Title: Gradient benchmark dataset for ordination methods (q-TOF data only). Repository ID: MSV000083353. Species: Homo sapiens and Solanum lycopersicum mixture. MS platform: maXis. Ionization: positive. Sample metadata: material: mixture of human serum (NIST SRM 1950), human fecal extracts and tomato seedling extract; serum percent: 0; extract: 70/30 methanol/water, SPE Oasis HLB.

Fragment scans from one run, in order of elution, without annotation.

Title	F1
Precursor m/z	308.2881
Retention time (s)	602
Product m/z,I
95.0464,29
95.0839,75
107.0823,39
109.0527,34
109.0986,39
123.0758,28
126.0903,50
140.1053,25
156.1388,33
196.1610,27
218.8689,51
252.2309,100
253.2375,40

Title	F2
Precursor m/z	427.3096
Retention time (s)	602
Product m/z,I
93.0670,8
95.0839,23
107.0861,9
109.0975,17
120.0768,17
121.0981,9
135.1139,9
137.1287,12
147.1141,10
149.0952,100
149.1313,12
151.0727,45
152.0784,9
164.0849,8
165.0892,51
175.1493,8
177.0916,8
189.0934,8
191.1063,53
191.1768,16
192.1051,9
201.1624,7
203.1110,11
205.1231,13
221.1175,14
230.1995,8
237.1064,7
257.2278,12

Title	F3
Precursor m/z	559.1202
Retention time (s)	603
Product m/z,I
167.0524,30
207.0294,17
209.0253,16
223.0584,42
224.0632,21
225.0480,81
226.0468,14
227.0394,56
228.0327,21
229.0285,19
268.9987,14
281.1787,14
283.0645,20
285.0101,42
286.0077,53
287.0056,65
299.0612,26
300.0674,52
301.0602,100
302.0591,23
303.0550,27
355.0815,15
356.0564,23
357.0699,80
358.0664,22
360.0638,27
361.0231,14
371.1321,15

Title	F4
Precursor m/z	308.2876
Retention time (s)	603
Product m/z,I
95.0488,27
95.0811,19
109.0628,22
109.1000,54
110.1070,30
112.0751,31
119.0862,27
123.0819,21
126.0916,24
133.1024,22
137.0925,17
140.1078,21
147.1223,18
154.1148,30
155.9773,27
167.1282,21
169.0092,18
182.1489,21
184.2085,37
192.1781,15
194.0672,16
196.1664,35
210.1833,21
210.9964,20
218.8673,30
219.8665,17
235.2115,20
252.2323,100

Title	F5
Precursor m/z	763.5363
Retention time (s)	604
Product m/z,I
119.0867,5
121.1010,6
125.0056,5
147.1160,7
149.1305,5
184.0725,81
185.0753,12
186.0754,15
205.1222,8
215.1798,6
245.1526,19
273.1865,6
309.2161,8
309.2569,87
310.2652,18
320.2505,7
335.1754,6
337.2549,38
338.2566,9
351.1689,5
355.2119,9
355.2638,100
356.2681,30
357.2827,23
373.2376,9
373.2773,51
374.2839,13
391.2767,11

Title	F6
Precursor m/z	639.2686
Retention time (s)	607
Product m/z,I
93.0684,5
125.0938,4
151.1161,5
191.0120,4
216.8827,4
438.3296,5
465.2304,17
466.2334,6
467.2336,5
479.2431,9
480.2515,26
504.2439,8
521.2518,13
552.2726,6
565.2455,100
566.2423,37
567.2405,13
579.2697,5
580.1976,5
580.2737,33
581.2708,14
595.3043,5
607.2487,8
637.3810,4

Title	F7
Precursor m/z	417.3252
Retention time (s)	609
Product m/z,I
105.0678,6
119.0878,4
121.0994,4
133.1021,7
135.1165,11
137.0583,47
138.0635,6
145.0978,9
147.1155,16
159.1162,6
161.1320,87
162.1351,16
163.0752,6
163.1089,5
173.1320,6
177.0907,25
179.1148,4
189.0078,4
191.1107,5
199.1440,5
205.1226,4
215.1862,5
255.2119,84
256.2111,13
273.2200,100
274.2232,22

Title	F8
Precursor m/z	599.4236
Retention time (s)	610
Product m/z,I
97.0617,8
105.0669,5
113.0942,40
123.0416,5
135.0811,5
137.0963,5
138.0501,8
143.0905,5
147.1183,8
155.1053,100
161.1363,5
165.0897,6
197.1331,6
204.0871,5
211.1463,5
221.1543,8
225.1640,6
236.2362,9
237.1177,7
281.1399,6
297.1266,6
321.2033,7
325.1478,5
335.2681,6
339.2202,25
558.0094,6
597.4129,9
599.4280,12

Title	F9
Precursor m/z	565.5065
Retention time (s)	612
Product m/z,I
93.0695,7
95.0833,17
107.0847,6
109.0992,25
111.0794,7
111.1171,10
115.0752,7
121.1006,16
123.1154,10
125.0938,8
135.1145,38
137.1314,9
139.1099,24
149.1304,24
153.1263,15
163.1446,21
164.1517,6
167.1440,8
177.1638,22
191.1782,16
195.1748,11
205.1941,9
209.1896,10
247.2397,66
248.2474,9
265.2523,100
266.2545,20
529.4941,19

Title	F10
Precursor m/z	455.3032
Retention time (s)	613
Product m/z,I
85.0272,4
165.0892,5
173.0208,100
174.0233,10

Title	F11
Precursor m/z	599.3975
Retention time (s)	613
Product m/z,I
91.0564,5
95.0857,8
97.0634,9
113.0949,62
114.0998,5
121.1008,5
131.0867,6
133.1017,4
155.1054,100
156.1088,12
171.1165,4
197.1314,5
221.1525,4
249.1559,4
321.2150,5
339.2173,15
558.0157,4

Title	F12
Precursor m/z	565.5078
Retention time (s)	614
Product m/z,I
95.0829,12
97.1005,11
107.0839,11
109.1001,18
111.0787,9
111.1147,13
121.0989,24
125.0953,6
135.1156,38
139.1111,15
149.1309,32
151.1474,8
153.1254,17
163.1477,20
165.1614,6
167.1411,10
177.1628,21
181.1582,10
191.1796,15
195.1722,9
205.1949,8
209.1898,9
247.2415,60
248.2456,14
265.2520,100
266.2551,18
283.2641,6
529.4960,6

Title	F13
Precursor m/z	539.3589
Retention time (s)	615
Product m/z,I
145.0996,4
237.1059,4
256.2623,11
282.2778,8
284.2914,5
311.2184,5
311.2922,13
312.2980,5
379.1574,5
391.3224,4
395.2549,100
396.2579,28
397.2607,5
399.1770,6
536.2881,10
537.2852,13
537.4037,7

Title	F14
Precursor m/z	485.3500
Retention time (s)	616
Product m/z,I
97.0653,15
105.0684,8
115.0779,8
133.9904,8
165.0897,10
193.0306,8
197.0778,8
203.0653,25
209.0786,10
223.0933,9
231.1008,8
255.1520,8
263.1542,11
283.2662,8
289.9031,11
339.2205,11
467.3518,10
471.3399,9
482.3712,30
483.2090,11
483.2464,10
483.3461,100

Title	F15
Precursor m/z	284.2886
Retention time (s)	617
Product m/z,I
81.0642,24
88.0751,42
91.0546,25
93.0692,57
95.0832,71
97.0640,61
97.1016,36
102.0889,50
107.0840,100
109.0997,82
110.1024,20
111.0791,34
111.1080,15
116.1051,19
121.0994,83
122.1036,23
135.1131,88
136.1206,24
137.1226,21
139.1117,17
149.1284,42
153.1240,29
163.1493,47
177.1650,21
191.1770,48
209.1199,16
228.8920,26
256.8913,23

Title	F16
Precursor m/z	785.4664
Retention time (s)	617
Product m/z,I
184.0724,100
185.0744,7
485.3604,8
491.2581,34
492.2717,10
535.2886,18
783.5140,14

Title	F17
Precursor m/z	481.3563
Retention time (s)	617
Product m/z,I
93.0694,49
109.1019,50
137.0960,51
169.0117,49
175.0054,75
176.9881,51
177.0858,58
183.0338,52
198.0341,57
202.0534,57
209.0088,60
209.8681,67
221.0573,67
225.1617,48
228.8964,61
231.1397,52
237.1098,57
240.9085,49
263.8689,49
266.9639,49
288.9177,52
297.2164,48
309.1318,51
317.2421,65
325.3324,48
332.9768,48
339.2204,73
479.3336,100

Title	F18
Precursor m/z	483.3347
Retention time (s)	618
Product m/z,I
124.1125,4
157.9580,4
173.0309,4
177.0820,4
179.0657,8
181.0810,5
209.0761,6
220.0654,6
223.0148,4
223.0925,6
227.1088,7
256.2656,4
480.3041,5
481.3628,100

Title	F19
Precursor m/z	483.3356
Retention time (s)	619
Product m/z,I
97.0623,7
121.0602,9
137.0573,8
179.0652,17
230.8908,10
235.1026,9
237.1090,9
273.1777,8
310.9672,8
339.2151,11
353.1957,9
371.7910,11
481.3640,100

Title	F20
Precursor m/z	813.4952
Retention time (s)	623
Product m/z,I
97.0301,5
146.9768,4
163.1073,5
184.0714,100
185.0740,5
186.0840,4
203.0632,6
207.0641,6
209.0731,5
245.1290,5
257.1258,6
266.1558,5
307.1843,6
317.2055,8
329.1539,4
481.3642,36
482.3641,8
497.2491,5
497.3043,7
519.2921,74
520.2950,25
532.3466,4
535.2933,35
536.2758,7
592.8287,5
810.5219,6
811.4827,9
811.5446,5

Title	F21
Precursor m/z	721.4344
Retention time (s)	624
Product m/z,I
180.9760,9
184.0721,18
207.1262,10
239.2409,18
247.1373,18
251.1974,11
260.1736,12
277.2164,9
309.2567,10
339.1439,12
365.2271,11
440.3596,10
465.2072,39
467.1901,11
495.2686,14
497.3118,100
498.3078,21
576.5020,10
594.4543,12
597.4842,10
701.4865,13
719.5024,17

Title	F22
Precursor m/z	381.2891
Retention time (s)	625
Product m/z,I
130.9989,22
132.9915,12
140.9870,23
141.0187,15
143.0005,15
144.9964,10
145.0168,11
149.0119,24
153.0198,35
155.0082,13
157.0118,33
159.0120,11
167.0365,14
169.0103,14
170.9943,27
174.9893,80
176.9872,27
181.0490,25
185.0103,49
187.0103,16
189.0030,100
190.9990,50
195.0649,14
199.0254,43
201.0217,32
203.0215,37
209.0758,10
217.0353,11

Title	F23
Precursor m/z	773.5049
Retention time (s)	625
Product m/z,I
109.1019,17
121.0981,19
133.0984,16
135.1155,22
145.1017,18
157.0951,10
159.1147,15
161.1319,31
171.1167,16
173.1301,25
175.1443,13
184.0744,44
201.1581,10
231.2125,11
241.1959,29
242.1843,10
257.1889,10
259.2055,100
260.2136,13
261.2167,26
315.2345,12
333.2412,60
334.2457,13
335.2569,76
336.2642,28
351.2519,9
611.4673,85
612.4720,25

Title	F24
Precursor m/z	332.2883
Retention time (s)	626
Product m/z,I
81.0674,16
92.0585,23
93.0660,15
95.0597,17
95.0787,50
96.0816,16
98.0583,100
109.1020,19
110.0975,23
114.0906,34
121.0963,38
122.0950,44
124.0748,36
136.0783,27
136.1131,26
150.0947,30
152.1071,44
154.1226,19
157.0644,22
164.1028,25
165.1223,15
198.1544,15
203.1036,45
210.2208,15
218.8681,34
276.2409,19
278.2727,21
304.2901,17

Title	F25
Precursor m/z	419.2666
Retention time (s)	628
Product m/z,I
95.0849,8
107.0830,5
109.0620,5
119.0823,8
120.0782,6
121.1002,6
131.0839,5
135.1145,6
137.0600,8
145.0999,10
147.1145,19
159.1147,12
161.1295,23
173.1330,12
199.1131,4
199.1479,8
255.2090,100
256.2135,26
257.2183,7
273.1886,4
273.2203,58
274.2261,17
417.3418,4

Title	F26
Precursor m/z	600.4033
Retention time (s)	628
Product m/z,I
119.0841,8
145.0992,13
147.0803,10
151.0754,10
157.0982,7
159.1119,11
163.1118,11
165.0897,50
166.0943,9
171.1166,8
181.1232,8
183.1178,10
185.1325,10
203.1413,23
221.1524,100
222.1572,17
233.1527,8
234.1619,8
247.1704,15
248.1772,7
274.1939,9
281.1886,7
287.2024,13
299.2032,12
340.2368,20
365.2446,10
427.2826,8
440.2869,14

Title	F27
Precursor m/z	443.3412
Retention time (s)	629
Product m/z,I
105.0687,7
121.0617,6
123.1183,5
138.0968,6
139.0758,5
145.0995,8
149.0949,34
149.1300,8
150.0971,6
163.0723,7
165.0908,100
166.0938,13
167.0669,4
175.1071,8
177.0884,12
179.1041,5
183.0634,6
189.0937,9
189.1240,15
191.1056,9
201.1226,5
203.1129,4
204.1403,6
205.1209,47
279.1194,5
359.2372,4
397.3449,7
425.3358,6

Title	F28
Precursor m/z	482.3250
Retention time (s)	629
Product m/z,I
95.0901,7
111.9313,8
123.0352,7
165.0867,17
181.0799,9
186.0641,16
227.1040,85
228.1115,8
237.1064,11
245.1167,14
249.1128,11
319.2626,100
320.2565,9
381.2024,6
479.3517,6

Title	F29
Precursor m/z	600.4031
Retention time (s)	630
Product m/z,I
119.0840,6
137.0947,7
145.1002,12
147.0791,11
151.0748,6
157.0997,10
159.1161,7
163.1110,9
165.0903,52
171.1153,9
181.1205,9
183.1152,8
185.1311,9
197.1321,6
203.1424,27
207.1376,8
211.1473,7
221.1530,100
222.1557,13
247.1676,14
287.1989,12
299.1988,10
313.2146,6
325.2144,7
340.2386,16
352.2387,7
427.2832,9
440.2899,8

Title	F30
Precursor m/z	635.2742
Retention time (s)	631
Product m/z,I
158.9923,5
177.1664,5
275.2014,5
367.1292,6
433.1884,5
447.2131,5
453.2545,5
474.2153,6
475.2127,8
547.2104,6
547.2733,25
548.2662,6
561.2377,8
575.1666,6
575.2682,100
576.2006,6
576.2626,35
577.2659,7
579.2420,5
590.2390,5
602.2634,6
607.2855,23
608.2969,8
633.4776,14

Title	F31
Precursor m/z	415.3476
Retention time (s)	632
Product m/z,I
119.0850,8
123.0784,6
147.1176,6
151.0737,100
152.0756,12
159.1166,4
161.1315,23
165.0941,6
177.0892,8
191.1059,39
205.1230,12
255.2100,15
273.2205,27

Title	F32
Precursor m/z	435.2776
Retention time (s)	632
Product m/z,I
109.0602,6
113.0004,9
123.0798,5
143.0888,10
150.0633,5
151.0746,100
152.0788,31
153.0774,4
157.0983,5
173.0934,5
177.0899,4
190.0938,7
191.1053,26
192.1174,4
203.1069,9
207.1344,4
208.1377,4
235.0970,7
243.0296,4
279.2320,4
414.3478,52
415.3486,8
416.3493,10

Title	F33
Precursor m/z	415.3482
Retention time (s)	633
Product m/z,I
123.0792,6
151.0743,100
152.0785,9
161.1314,5
177.0903,11
191.1060,33
205.1218,9

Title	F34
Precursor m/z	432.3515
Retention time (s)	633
Product m/z,I
150.0663,18
151.0742,100
152.0792,15
177.0904,5
191.1069,23
414.3484,46
415.3517,15

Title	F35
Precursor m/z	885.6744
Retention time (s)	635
Product m/z,I
454.3403,100
455.3455,33
456.3484,5

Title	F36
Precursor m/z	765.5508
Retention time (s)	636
Product m/z,I
215.1791,7
245.1524,5
247.1675,4
261.1826,5
309.2572,22
310.2599,5
337.2517,17
338.2534,5
339.2657,6
355.2626,78
356.2647,20
357.2777,100
358.2819,16
373.2722,21
374.2763,4
729.5455,19
730.5492,8

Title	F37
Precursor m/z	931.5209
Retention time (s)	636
Product m/z,I
115.0453,8
151.0681,9
187.0336,8
190.1709,8
193.1617,9
205.1227,9
275.2007,9
347.0952,22
381.2165,8
413.3469,8
454.3372,19
456.2122,12
456.3423,9
469.3215,18
491.2577,14
497.2780,10
498.2606,8
512.2579,9
653.1567,9
653.3106,100
654.3124,29
655.3073,8
681.3493,69
682.3488,23
683.3240,8
769.4904,25
770.4969,17
809.5136,9

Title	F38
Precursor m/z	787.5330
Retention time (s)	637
Product m/z,I
184.0721,100
251.1190,4
313.2772,4
357.2761,5
395.2528,11
396.2530,6
397.2699,9
415.2807,11
454.3446,6
524.5023,29
525.5090,14
526.5182,5
771.5490,5
772.5635,4
785.5125,5

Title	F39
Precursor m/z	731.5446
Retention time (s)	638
Product m/z,I
107.0842,8
135.1122,9
149.1302,12
161.1368,8
163.1406,8
184.0722,30
185.0741,9
187.1466,7
202.1676,7
203.1727,7
213.1624,7
217.2002,7
221.1531,7
235.1743,10
243.2067,12
257.2285,7
274.2761,9
275.2032,16
289.1477,7
309.2513,12
321.2690,7
337.2396,7
339.2645,9
355.2549,7
357.2790,100
358.2832,38
359.2592,8
729.4984,7

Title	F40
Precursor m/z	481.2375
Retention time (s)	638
Product m/z,I
95.0790,30
186.0618,32
189.0139,37
199.0069,39
203.0215,36
235.1340,47
236.0530,31
237.1020,28
275.0779,36
332.1562,43
425.1935,100

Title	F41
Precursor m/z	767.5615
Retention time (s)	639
Product m/z,I
201.1623,4
247.1689,5
309.2572,10
337.2484,9
339.2682,5
355.2625,37
356.2631,10
357.2783,100
358.2802,28
373.2736,9
729.5433,9
730.5427,5

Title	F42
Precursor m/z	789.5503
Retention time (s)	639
Product m/z,I
104.1093,5
109.0992,5
117.0668,4
121.0990,5
151.0713,4
159.1185,5
184.0452,5
184.0732,100
185.0733,16
186.0795,5
269.1400,5
335.1548,5
335.2643,6
394.2746,5
395.2540,8
397.2744,4
526.5098,7
583.3558,5
787.4038,5
787.4775,6
787.5479,92
789.5581,77

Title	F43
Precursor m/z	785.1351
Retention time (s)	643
Product m/z,I
125.1323,4
184.0727,100
185.0762,12
312.2846,5
524.5044,24
525.5051,12
783.5786,4
785.1459,33

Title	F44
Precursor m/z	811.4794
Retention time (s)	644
Product m/z,I
184.0720,100
315.1930,8
357.2809,14
358.2812,4
381.3159,5
399.3211,7
519.2934,18
520.2965,5
533.2725,8
773.5940,5
808.5141,5

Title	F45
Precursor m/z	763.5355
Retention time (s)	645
Product m/z,I
107.0883,4
177.1662,4
184.0727,89
185.0761,17
186.0781,8
215.1803,7
245.1523,6
247.1716,5
249.1869,5
255.1776,5
309.2552,26
310.2612,5
319.2465,7
337.2527,35
338.2541,8
353.2520,8
355.2623,100
356.2696,18
357.2773,47
358.2801,7
365.1981,4
371.2546,5
373.2747,26
374.2771,11
391.2854,9
727.5274,9
728.5350,12
761.5423,5

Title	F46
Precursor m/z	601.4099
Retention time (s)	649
Product m/z,I
119.0840,11
133.0996,8
145.1000,17
147.0797,9
151.0744,10
157.1020,12
159.1159,12
163.1098,9
165.0900,65
171.1174,8
181.1214,19
185.1316,11
190.1327,8
197.1317,9
203.1420,30
207.1359,8
221.1536,100
222.1547,14
234.1583,8
247.1704,11
287.2005,14
299.1992,9
313.2146,9
325.2133,8
340.2374,22
352.2393,12
427.2844,8
440.2896,13

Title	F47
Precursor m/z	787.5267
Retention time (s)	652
Product m/z,I
149.0943,4
184.0725,100
185.0782,8
275.1988,7
335.2581,9
524.5007,13
525.5074,11
609.4471,6

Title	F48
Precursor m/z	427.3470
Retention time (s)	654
Product m/z,I
93.0676,9
107.0832,9
109.0991,9
111.1205,5
130.1219,6
133.0980,7
135.1131,10
137.0975,12
144.0819,6
151.0773,5
156.9855,5
159.1177,5
160.1169,6
161.1358,6
162.1335,6
165.0898,100
173.1329,8
175.1468,13
177.0869,8
179.0116,7
205.1203,8
219.1421,5
231.2165,5
268.3000,5
408.3701,5
425.2925,6

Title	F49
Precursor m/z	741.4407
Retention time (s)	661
Product m/z,I
95.0840,12
97.0328,14
106.0705,15
110.1025,16
184.0754,17
277.1793,14
306.2818,12
307.2261,28
339.8408,15
367.1708,16
469.2749,22
491.2641,100
492.2726,50
629.4307,23
630.4622,16

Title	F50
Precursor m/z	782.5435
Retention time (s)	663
Product m/z,I
184.0725,100
185.0744,4
215.1776,8
339.2684,6
464.2835,39
465.2873,13
466.2849,4
524.4974,5

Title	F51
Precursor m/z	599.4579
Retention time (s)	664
Product m/z,I
107.0859,30
119.0832,20
121.0998,27
131.0842,16
133.0986,22
135.1160,20
145.0989,20
157.0989,25
159.1191,16
160.0877,22
165.0889,60
171.1163,19
181.1214,29
185.1341,15
189.1295,17
203.1406,51
207.1341,17
209.1315,19
219.1352,14
221.1544,100
222.1564,16
234.1609,17
247.1649,27
248.1671,15
274.1882,16
287.1980,22
299.1992,32
340.2364,21
